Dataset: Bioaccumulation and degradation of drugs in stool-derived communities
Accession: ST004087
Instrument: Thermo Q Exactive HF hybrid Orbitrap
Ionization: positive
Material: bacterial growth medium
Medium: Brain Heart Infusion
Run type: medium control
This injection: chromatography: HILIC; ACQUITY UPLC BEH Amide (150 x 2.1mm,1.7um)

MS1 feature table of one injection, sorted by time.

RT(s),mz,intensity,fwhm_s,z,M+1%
45,254.0110,1.2e6,2,-,-
45,341.0803,4.9e5,3,-,-
45,218.1540,4.4e5,35,-,-
45,271.1541,4.1e5,6,-,-
45,483.9304,3.6e5,5,-,-
45,284.1704,3.6e5,3,-,-
45,159.1129,3.1e5,4,-,-
45,358.1068,2.7e5,5,-,-
45,137.0961,1.7e5,4,-,-
45,114.0552,1.0e6,3,-,-
45,196.1081,8.1e5,3,-,-
45,132.0656,4.7e5,3,-,-
45,178.0500,3.8e5,4,-,-
45,97.0651,2.4e5,12,-,-
45,328.1967,2.1e5,2,-,-
45,255.0427,1.9e5,2,-,-
45,265.0119,1.9e5,3,-,-
45,251.1281,1.7e5,4,-,-
45,340.0346,3.9e5,3,-,-
45,290.0694,2.6e5,5,-,-
45,330.9160,2.5e5,3,-,-
45,326.0194,2.4e5,2,-,-
46,164.1435,1.7e6,2,-,-
46,294.0171,1.5e6,2,-,-
46,227.0775,8.6e5,2,-,-
46,141.0658,5.1e5,4,-,-
46,433.0555,4.6e5,2,-,-
46,192.0771,4.0e5,5,-,-
46,269.0220,3.4e5,3,-,-
46,141.0911,3.0e5,4,-,-
46,282.1338,2.7e5,16,-,-
46,249.1234,1.9e5,4,-,-
46,419.3158,1.9e5,5,-,-
46,150.0550,1.6e6,5,-,-
46,268.1181,1.3e6,4,1,14
46,170.0812,8.6e5,5,-,-
46,98.0604,8.5e5,5,-,-
46,198.1125,8.4e5,13,-,-
46,224.1282,5.8e5,5,-,-
46,122.0602,5.0e5,7,-,-
46,271.1654,4.4e5,9,-,-
46,202.1227,4.1e5,20,-,-
46,340.0479,3.8e5,2,-,-
46,237.1697,2.9e5,19,-,-
46,202.0534,2.8e5,2,-,-
46,396.2228,2.7e5,3,-,-
46,145.0496,2.7e5,3,-,-
46,283.1289,2.5e5,5,-,-
46,265.1187,2.2e5,3,-,-
46,127.0504,2.2e5,3,-,-
46,289.1166,2.1e5,2,-,-
46,227.9954,2.0e5,2,-,-
46,279.1339,1.7e5,7,-,-
47,301.1759,2.3e6,6,1,13
47,140.0707,2.0e6,3,-,-
47,250.0381,1.6e6,2,-,-
47,135.0442,1.1e6,5,-,-
47,460.0550,9.3e5,2,-,-
47,309.1809,7.8e5,4,1,26
47,230.1024,6.4e5,5,-,-
47,148.0968,5.2e5,4,-,-
47,185.0810,3.1e5,4,-,-
47,233.0921,3.1e5,7,-,-
47,213.0759,2.9e5,9,-,-
47,187.0967,2.1e5,8,-,-
47,203.0914,1.8e5,3,-,-
47,184.0969,2.4e6,4,-,-
47,247.1078,2.2e6,4,1,20
47,279.9903,8.6e5,6,-,-
47,428.0544,5.0e5,2,-,-
47,109.0651,4.8e5,3,-,-
47,107.0495,3.7e5,3,-,-
47,314.0428,3.2e5,4,-,-
47,111.0443,3.1e5,2,-,-
47,303.1550,2.7e5,2,-,-
47,334.0487,2.4e5,6,-,-
47,323.1583,2.3e5,2,-,-
47,270.1337,1.8e5,9,-,-
48,194.1037,2.0e6,3,-,-
48,213.1234,1.7e6,7,1,13
48,226.1074,1.4e6,5,-,-
48,441.0037,7.6e5,2,-,-
48,321.0695,7.1e5,6,-,-
48,202.0476,6.4e5,3,-,-
48,171.1015,5.9e5,5,-,-
48,194.0926,5.6e5,3,-,-
48,255.1341,5.0e5,4,-,-
48,176.0918,4.7e5,3,-,-
48,256.0751,4.1e5,3,-,-
48,233.0221,3.8e5,4,-,-
48,209.0922,3.5e5,6,-,-
48,269.1497,3.1e5,9,-,-
48,458.0652,3.0e5,3,-,-
48,232.1545,2.6e5,6,-,-
48,151.0755,2.5e5,8,-,-
48,236.0530,2.4e5,5,-,-
48,279.0069,2.3e5,5,-,-
48,244.1181,2.3e5,17,-,-
48,162.1277,2.2e5,6,-,-
48,221.0921,2.1e5,3,-,-
